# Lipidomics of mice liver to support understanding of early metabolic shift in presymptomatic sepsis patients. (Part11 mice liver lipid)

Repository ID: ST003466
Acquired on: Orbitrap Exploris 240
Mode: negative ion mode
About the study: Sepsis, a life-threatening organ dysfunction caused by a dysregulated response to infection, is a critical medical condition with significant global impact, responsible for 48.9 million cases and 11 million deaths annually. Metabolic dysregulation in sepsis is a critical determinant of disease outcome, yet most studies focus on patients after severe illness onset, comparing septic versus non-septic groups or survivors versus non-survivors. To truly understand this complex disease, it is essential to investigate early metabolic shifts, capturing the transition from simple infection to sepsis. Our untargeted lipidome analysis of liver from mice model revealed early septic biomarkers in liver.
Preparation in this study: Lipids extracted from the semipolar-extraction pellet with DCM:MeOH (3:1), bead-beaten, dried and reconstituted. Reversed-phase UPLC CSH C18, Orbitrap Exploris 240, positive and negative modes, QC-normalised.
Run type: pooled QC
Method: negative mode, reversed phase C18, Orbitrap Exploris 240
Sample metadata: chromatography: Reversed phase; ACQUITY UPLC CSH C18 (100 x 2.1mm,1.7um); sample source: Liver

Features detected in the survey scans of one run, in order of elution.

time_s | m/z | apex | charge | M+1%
47 | 299.026 | 6.5e5 | - | -
47 | 444.988 | 4.4e5 | 1 | 43
47 | 396.959 | 2.7e5 | - | -
47 | 371.957 | 2.5e5 | - | -
47 | 439.922 | 2.5e5 | - | -
47 | 423.016 | 2.4e5 | - | -
47 | 632.817 | 2.0e5 | - | -
47 | 418.894 | 1.9e5 | - | -
47 | 367.918 | 1.8e5 | - | -
47 | 363.924 | 9.9e5 | 1 | 19
47 | 297.153 | 1.9e5 | - | -
48 | 549.090 | 7.5e5 | 1 | 39
48 | 568.014 | 2.3e5 | - | -
49 | 451.016 | 1.2e6 | 1 | 20
49 | 371.066 | 1.0e6 | 1 | 29
49 | 614.020 | 1.0e6 | 1 | 42
49 | 409.930 | 9.1e5 | 1 | 20
49 | 415.086 | 8.6e5 | 1 | 21
49 | 624.049 | 7.6e5 | 1 | 54
49 | 419.958 | 5.8e5 | 1 | 25
49 | 285.065 | 4.5e5 | - | -
49 | 399.901 | 3.7e5 | - | -
49 | 417.046 | 3.5e5 | - | -
49 | 565.012 | 3.4e5 | 1 | 42
49 | 367.987 | 3.2e5 | - | -
49 | 401.898 | 3.0e5 | - | -
49 | 469.022 | 2.8e5 | 1 | 26
49 | 283.067 | 2.3e5 | - | -
49 | 445.041 | 2.3e5 | - | -
49 | 414.012 | 2.0e5 | 1 | 29
49 | 459.912 | 1.8e5 | - | -
49 | 429.987 | 1.7e5 | - | -
50 | 414.995 | 1.2e6 | 1 | 27
50 | 477.964 | 6.8e5 | 1 | 37
50 | 487.993 | 3.6e5 | - | -
51 | 461.001 | 1.7e6 | 1 | 28
51 | 535.019 | 7.0e5 | - | -
51 | 537.018 | 1.7e5 | - | -
52 | 311.169 | 4.1e5 | - | -
52 | 479.030 | 1.1e6 | 1 | 30
52 | 203.087 | 5.8e5 | - | -
52 | 300.026 | 5.8e5 | - | -
52 | 442.024 | 4.5e5 | 1 | 20
52 | 301.023 | 4.2e5 | - | -
52 | 433.042 | 3.9e5 | - | -
52 | 623.109 | 3.4e5 | - | -
52 | 451.966 | 3.1e5 | - | -
52 | 445.976 | 3.1e5 | 1 | 47
52 | 201.071 | 2.7e5 | - | -
52 | 425.053 | 2.4e5 | 1 | 36
52 | 203.074 | 2.0e5 | - | -
52 | 563.051 | 1.9e5 | - | -
52 | 480.963 | 1.8e5 | - | -
52 | 486.963 | 1.7e5 | - | -
53 | 297.047 | 1.6e6 | - | -
53 | 396.001 | 1.3e6 | 1 | 42
53 | 651.122 | 1.2e6 | 1 | 56
53 | 697.127 | 9.5e5 | 1 | 62
53 | 473.054 | 7.7e5 | 1 | 31
53 | 401.052 | 5.9e5 | 1 | 33
53 | 445.059 | 5.8e5 | 1 | 24
53 | 388.155 | 5.8e5 | 1 | 35
53 | 497.035 | 5.6e5 | 1 | 25
53 | 470.979 | 5.4e5 | 1 | 22
53 | 497.954 | 4.7e5 | 1 | 31
53 | 441.937 | 4.7e5 | 1 | 22
53 | 460.950 | 3.7e5 | 1 | 25
53 | 507.983 | 3.3e5 | 1 | 21
53 | 298.047 | 3.3e5 | - | -
53 | 472.057 | 2.6e5 | - | -
53 | 203.082 | 2.2e5 | - | -
53 | 456.005 | 2.0e5 | - | -
53 | 427.032 | 2.0e5 | - | -
53 | 716.053 | 1.9e5 | - | -
55 | 209.013 | 9.0e5 | - | -
55 | 433.956 | 3.2e5 | 1 | 24
56 | 519.043 | 2.0e5 | 1 | 44
57 | 562.315 | 2.3e5 | 1 | 43
57 | 473.074 | 2.2e5 | 1 | 30
58 | 219.845 | 1.8e5 | - | -
58 | 224.027 | 3.0e5 | - | -
58 | 225.025 | 2.4e5 | - | -
59 | 299.026 | 1.0e6 | - | -
59 | 519.006 | 5.8e5 | 1 | 36
59 | 535.019 | 4.7e5 | 1 | 26
60 | 533.059 | 1.6e6 | 1 | 40
60 | 742.288 | 7.3e5 | 1 | 35
60 | 680.318 | 7.0e5 | 1 | 36
60 | 507.939 | 6.8e5 | 1 | 43
60 | 562.012 | 4.3e5 | 1 | 52
60 | 517.968 | 4.0e5 | - | -
60 | 551.983 | 3.9e5 | - | -
60 | 341.049 | 3.7e5 | - | -
60 | 810.275 | 3.6e5 | - | -
60 | 497.910 | 2.4e5 | - | -
60 | 664.292 | 2.2e5 | 1 | 52
60 | 553.981 | 2.1e5 | - | -
60 | 538.996 | 2.0e5 | - | -
60 | 602.302 | 1.9e5 | 1 | 47
60 | 872.246 | 1.9e5 | - | -
60 | 499.907 | 1.8e5 | - | -
60 | 552.309 | 1.7e5 | - | -
60 | 359.084 | 1.1e6 | 1 | 27
60 | 479.029 | 6.7e5 | - | -
60 | 401.052 | 4.9e5 | 1 | 27
61 | 680.075 | 5.4e5 | 1 | 53
61 | 349.055 | 3.2e5 | - | -
62 | 565.012 | 8.3e5 | 1 | 51
62 | 722.222 | 2.8e5 | - | -
62 | 494.244 | 1.7e5 | - | -
62 | 523.969 | 1.1e6 | 1 | 36
62 | 475.053 | 5.8e5 | - | -
62 | 654.236 | 5.7e5 | 1 | 32
62 | 656.318 | 5.4e5 | 1 | 26
62 | 533.998 | 5.1e5 | 1 | 22
62 | 592.265 | 4.8e5 | 1 | 37
62 | 718.288 | 4.8e5 | - | -
62 | 786.275 | 2.1e5 | - | -
62 | 784.194 | 1.8e5 | - | -
63 | 513.939 | 8.0e5 | 1 | 36
63 | 555.025 | 6.5e5 | - | -
63 | 477.049 | 6.0e5 | - | -
63 | 804.118 | 4.1e5 | - | -
63 | 573.032 | 3.5e5 | - | -
63 | 479.047 | 2.9e5 | - | -
63 | 579.064 | 2.6e5 | - | -
63 | 449.043 | 2.0e5 | - | -
64 | 203.087 | 7.1e5 | - | -
64 | 538.315 | 3.9e5 | 1 | 47
64 | 203.074 | 3.5e5 | - | -
64 | 452.072 | 2.8e5 | - | -
64 | 517.936 | 1.9e5 | - | -
64 | 845.165 | 1.8e6 | 1 | 75
64 | 470.020 | 1.2e6 | - | -
64 | 547.073 | 9.7e5 | 1 | 52
64 | 632.318 | 9.2e5 | 1 | 26
64 | 582.002 | 8.4e5 | 1 | 51
64 | 475.071 | 7.8e5 | 1 | 42
64 | 694.288 | 7.6e5 | - | -
64 | 423.074 | 6.6e5 | 1 | 27
64 | 471.019 | 6.4e5 | - | -
64 | 516.024 | 6.2e5 | 1 | 50
64 | 762.276 | 6.0e5 | 1 | 44
64 | 866.085 | 4.8e5 | - | -
64 | 472.018 | 4.3e5 | - | -
64 | 554.302 | 3.0e5 | - | -
64 | 487.021 | 2.9e5 | - | -
64 | 530.024 | 2.8e5 | - | -
64 | 824.247 | 2.5e5 | - | -
64 | 700.306 | 2.3e5 | - | -
64 | 501.087 | 2.3e5 | - | -
64 | 799.159 | 2.2e5 | - | -
64 | 431.032 | 2.1e5 | - | -
64 | 827.119 | 2.0e5 | - | -
64 | 357.013 | 1.9e5 | - | -
65 | 571.973 | 8.2e5 | 1 | 39
65 | 630.236 | 4.5e5 | - | -
65 | 864.090 | 4.3e5 | 1 | 84
65 | 201.071 | 3.0e5 | - | -
65 | 519.995 | 2.9e5 | - | -
65 | 520.079 | 2.7e5 | 1 | 46
65 | 339.200 | 2.5e5 | - | -
65 | 826.117 | 2.2e5 | - | -
65 | 548.982 | 2.1e5 | - | -
65 | 517.118 | 2.0e5 | - | -
65 | 554.983 | 1.8e5 | - | -
65 | 558.982 | 1.8e5 | - | -
65 | 501.051 | 1.8e5 | - | -
65 | 616.292 | 1.7e5 | - | -
65 | 525.986 | 5.6e5 | - | -
65 | 519.078 | 4.5e5 | - | -
65 | 568.265 | 3.5e5 | - | -
65 | 544.998 | 3.4e5 | - | -
65 | 571.053 | 3.0e5 | - | -
65 | 814.061 | 2.5e5 | 1 | 78
65 | 450.262 | 2.1e5 | - | -
65 | 713.301 | 1.7e5 | - | -
66 | 419.051 | 1.4e6 | 1 | 32
66 | 515.957 | 3.7e5 | 1 | 34
66 | 534.968 | 2.5e5 | - | -
66 | 585.001 | 1.7e5 | - | -
67 | 507.023 | 2.4e5 | - | -
67 | 606.237 | 1.7e5 | - | -
67 | 551.983 | 4.3e5 | 1 | 46
69 | 581.043 | 3.9e5 | 1 | 42
69 | 617.934 | 2.1e5 | - | -
69 | 619.931 | 1.7e5 | 1 | 44
70 | 590.346 | 8.6e5 | 1 | 31
72 | 298.047 | 2.0e5 | - | -
72 | 581.958 | 1.9e5 | 1 | 44
73 | 297.047 | 9.6e5 | - | -
73 | 593.026 | 1.8e5 | - | -
73 | 607.077 | 9.1e5 | 1 | 53
73 | 626.002 | 2.5e5 | 1 | 43
73 | 502.294 | 1.8e5 | 1 | 30
75 | 489.051 | 1.6e6 | 1 | 36
75 | 507.975 | 2.5e5 | 1 | 28
75 | 283.032 | 1.7e5 | - | -
77 | 219.845 | 2.4e5 | - | -
78 | 221.842 | 1.7e5 | - | -
79 | 593.025 | 2.5e5 | 1 | 46
79 | 696.304 | 1.9e5 | - | -
79 | 591.955 | 1.7e5 | 3 | 156
80 | 256.955 | 1.5e6 | - | -
80 | 551.983 | 1.4e6 | 1 | 45
80 | 463.095 | 1.2e6 | 1 | 38
80 | 562.012 | 8.9e5 | - | -
80 | 493.242 | 6.5e5 | - | -
80 | 509.100 | 6.2e5 | 1 | 33
80 | 551.070 | 6.2e5 | 1 | 47
80 | 587.959 | 5.3e5 | 1 | 41
80 | 417.135 | 4.6e5 | 1 | 26
80 | 526.090 | 3.7e5 | 1 | 53
80 | 507.061 | 3.2e5 | 1 | 32
80 | 563.067 | 3.0e5 | 1 | 38
80 | 299.026 | 2.6e5 | 1 | 25
80 | 523.125 | 2.5e5 | 1 | 42
80 | 597.989 | 2.4e5 | 1 | 51
80 | 629.047 | 2.1e5 | 1 | 47
80 | 653.082 | 1.8e5 | - | -
80 | 598.289 | 1.7e5 | - | -
81 | 210.950 | 1.8e6 | - | -
81 | 608.318 | 1.0e6 | 1 | 30
81 | 670.288 | 9.4e5 | 1 | 34
81 | 532.020 | 7.7e5 | 1 | 40
81 | 221.025 | 5.2e5 | - | -
81 | 738.275 | 4.6e5 | 1 | 37
81 | 480.309 | 4.5e5 | 1 | 23
81 | 341.049 | 4.4e5 | - | -
81 | 299.002 | 4.3e5 | - | -
81 | 346.018 | 3.5e5 | 1 | 13
81 | 530.302 | 3.3e5 | 1 | 33
81 | 800.246 | 2.5e5 | 1 | 31
81 | 1035.663 | 2.3e5 | - | -
81 | 806.262 | 2.3e5 | - | -
81 | 676.305 | 2.2e5 | - | -
81 | 656.301 | 1.7e5 | - | -
81 | 904.110 | 1.7e5 | - | -
81 | 521.991 | 1.2e6 | 1 | 34
81 | 553.046 | 2.8e5 | 1 | 34
81 | 204.974 | 2.1e5 | - | -
81 | 228.960 | 2.0e5 | - | -
81 | 475.071 | 1.9e5 | - | -
82 | 581.957 | 1.4e6 | - | -
82 | 591.986 | 6.1e5 | 1 | 46
82 | 511.962 | 4.7e5 | 1 | 46
82 | 423.074 | 2.7e5 | 1 | 27
83 | 583.955 | 8.5e5 | - | -
83 | 485.037 | 2.1e5 | - | -
83 | 299.043 | 4.2e5 | - | -
83 | 483.040 | 3.8e5 | - | -
84 | 298.047 | 6.8e5 | - | -
84 | 226.007 | 5.2e5 | - | -
84 | 582.236 | 4.8e5 | - | -
84 | 201.071 | 3.8e5 | - | -
84 | 594.098 | 3.7e5 | - | -
84 | 620.094 | 3.5e5 | - | -
84 | 227.005 | 3.4e5 | - | -
84 | 310.931 | 2.6e5 | - | -
84 | 669.114 | 2.2e5 | - | -
85 | 573.390 | 1.4e6 | 1 | 40
85 | 621.092 | 1.2e6 | 1 | 64
85 | 487.112 | 1.0e6 | 1 | 38
85 | 544.038 | 9.3e5 | 1 | 50
85 | 551.087 | 9.1e5 | 1 | 44
85 | 645.992 | 7.7e5 | 1 | 44
85 | 203.087 | 7.4e5 | - | -
85 | 656.020 | 5.0e5 | 1 | 64
85 | 520.266 | 4.5e5 | - | -
85 | 387.097 | 4.2e5 | - | -
85 | 561.041 | 3.8e5 | 1 | 56
85 | 203.074 | 3.6e5 | - | -
85 | 575.069 | 3.1e5 | - | -
85 | 595.095 | 2.4e5 | - | -
85 | 591.137 | 2.3e5 | - | -
85 | 632.001 | 2.2e5 | - | -
85 | 635.001 | 2.2e5 | - | -
85 | 357.014 | 2.1e5 | - | -
85 | 622.001 | 2.1e5 | - | -
85 | 609.077 | 1.8e5 | - | -
85 | 650.222 | 1.8e5 | - | -
85 | 967.206 | 1.7e5 | - | -
85 | 581.061 | 1.4e6 | 1 | 44
85 | 1012.126 | 1.0e6 | 1 | 94
85 | 499.071 | 9.9e5 | 1 | 41
85 | 549.090 | 8.1e5 | 1 | 45
85 | 445.084 | 6.8e5 | - | -
85 | 419.051 | 6.4e5 | - | -
85 | 526.090 | 4.9e5 | 1 | 41
85 | 491.090 | 4.4e5 | - | -
85 | 533.118 | 4.1e5 | - | -
85 | 502.069 | 4.1e5 | - | -
85 | 604.006 | 3.5e5 | - | -
85 | 607.006 | 3.4e5 | 1 | 47
85 | 486.116 | 3.0e5 | - | -
85 | 621.000 | 2.7e5 | - | -
85 | 634.334 | 2.2e5 | - | -
85 | 227.495 | 2.2e5 | - | -
85 | 992.205 | 2.2e5 | - | -
85 | 965.206 | 2.1e5 | - | -
85 | 679.048 | 2.0e5 | - | -
85 | 313.078 | 2.0e5 | - | -
85 | 580.018 | 2.0e5 | - | -
85 | 991.206 | 1.7e5 | - | -
85 | 975.157 | 1.7e5 | - | -
86 | 1014.125 | 1.1e6 | 1 | 73
86 | 590.041 | 9.6e5 | - | -
86 | 591.042 | 7.6e5 | 1 | 62
86 | 645.073 | 6.8e5 | 1 | 58
86 | 433.103 | 5.3e5 | - | -
86 | 541.100 | 3.5e5 | 1 | 40
86 | 623.000 | 3.4e5 | - | -
86 | 605.005 | 2.9e5 | - | -
86 | 508.876 | 2.8e5 | - | -
86 | 619.016 | 2.7e5 | - | -
86 | 594.014 | 2.4e5 | - | -
86 | 310.870 | 2.2e5 | - | -
86 | 632.817 | 2.1e5 | - | -
86 | 949.179 | 2.0e5 | - | -
87 | 493.069 | 7.0e5 | 1 | 51
87 | 593.096 | 5.7e5 | - | -
87 | 601.007 | 3.0e5 | - | -
87 | 567.056 | 1.8e5 | - | -
87 | 604.043 | 1.7e5 | - | -
87 | 407.156 | 1.6e5 | - | -
87 | 589.978 | 6.8e5 | 1 | 36
87 | 599.320 | 4.9e5 | 1 | 41
87 | 582.086 | 2.6e5 | - | -
87 | 623.954 | 2.5e5 | 1 | 48
88 | 608.987 | 3.0e5 | 1 | 57
88 | 621.957 | 2.4e5 | - | -
88 | 583.985 | 1.7e5 | - | -
88 | 485.338 | 3.0e5 | - | -
88 | 678.978 | 2.3e5 | 1 | 24
88 | 524.299 | 1.8e5 | - | -
89 | 608.252 | 3.5e5 | 1 | 31
89 | 546.282 | 3.0e5 | - | -
89 | 504.067 | 2.2e5 | - | -
89 | 590.065 | 2.0e5 | 1 | 60
90 | 299.026 | 3.3e5 | 1 | 20
90 | 434.103 | 1.9e5 | - | -
91 | 637.051 | 1.8e6 | 1 | 52
91 | 549.070 | 7.5e5 | 1 | 41
91 | 581.958 | 2.5e5 | 1 | 40
91 | 655.976 | 2.1e5 | 1 | 63
93 | 493.069 | 9.9e5 | 1 | 38
94 | 609.037 | 1.3e6 | 1 | 47
94 | 655.062 | 7.1e5 | 1 | 47
94 | 371.066 | 7.1e5 | 1 | 30
94 | 581.043 | 2.4e5 | 1 | 38
94 | 449.043 | 2.0e5 | 1 | 39
94 | 521.080 | 2.0e5 | - | -
95 | 554.346 | 1.8e5 | 1 | 25
99 | 681.096 | 8.4e5 | 1 | 62
100 | 299.026 | 3.1e5 | 1 | 21
100 | 655.977 | 2.3e5 | 1 | 46
100 | 733.040 | 1.8e5 | 1 | 50
100 | 655.062 | 8.1e5 | 1 | 45
100 | 521.083 | 7.4e5 | 1 | 45
100 | 691.953 | 4.1e5 | 1 | 60
100 | 701.982 | 2.4e5 | 1 | 38
100 | 683.922 | 1.9e5 | 1 | 34
102 | 645.948 | 1.8e5 | 1 | 53
103 | 637.052 | 1.5e6 | 1 | 54
103 | 533.040 | 6.6e5 | 1 | 34
106 | 596.010 | 7.2e5 | 1 | 43
106 | 606.038 | 2.8e5 | 1 | 42
107 | 371.066 | 5.1e5 | 1 | 30
108 | 445.079 | 9.0e5 | 1 | 27
108 | 491.998 | 6.2e5 | 1 | 36
108 | 502.027 | 5.0e5 | 1 | 27
108 | 440.027 | 4.5e5 | 1 | 36
108 | 481.969 | 4.2e5 | 1 | 33
108 | 523.056 | 2.5e5 | 1 | 48
108 | 487.125 | 2.2e5 | 1 | 22
109 | 607.077 | 1.6e6 | 1 | 50
109 | 626.002 | 3.3e5 | 1 | 51
109 | 563.069 | 3.3e5 | 1 | 57
109 | 357.013 | 2.2e5 | 1 | 27
109 | 573.091 | 2.2e5 | 1 | 37
110 | 447.062 | 5.0e5 | 1 | 42
112 | 655.976 | 4.9e5 | 1 | 48
112 | 645.948 | 2.0e5 | 1 | 43
112 | 666.005 | 2.0e5 | 1 | 51
114 | 204.974 | 1.9e5 | - | -
114 | 210.950 | 1.4e6 | - | -
114 | 256.955 | 1.2e6 | - | -
114 | 636.349 | 4.8e5 | 1 | 34
114 | 221.025 | 4.7e5 | 1 | 8
114 | 698.320 | 4.5e5 | 1 | 28
114 | 341.049 | 4.0e5 | 1 | 12
114 | 299.002 | 3.7e5 | 1 | 11
114 | 219.845 | 3.1e5 | - | -
114 | 558.333 | 1.7e5 | 1 | 38
115 | 493.242 | 5.9e5 | 1 | 29
115 | 766.307 | 2.2e5 | 1 | 40
115 | 228.960 | 1.9e5 | - | -
116 | 221.842 | 2.1e5 | - | -
118 | 662.997 | 1.1e6 | - | -
118 | 663.995 | 1.0e6 | - | -
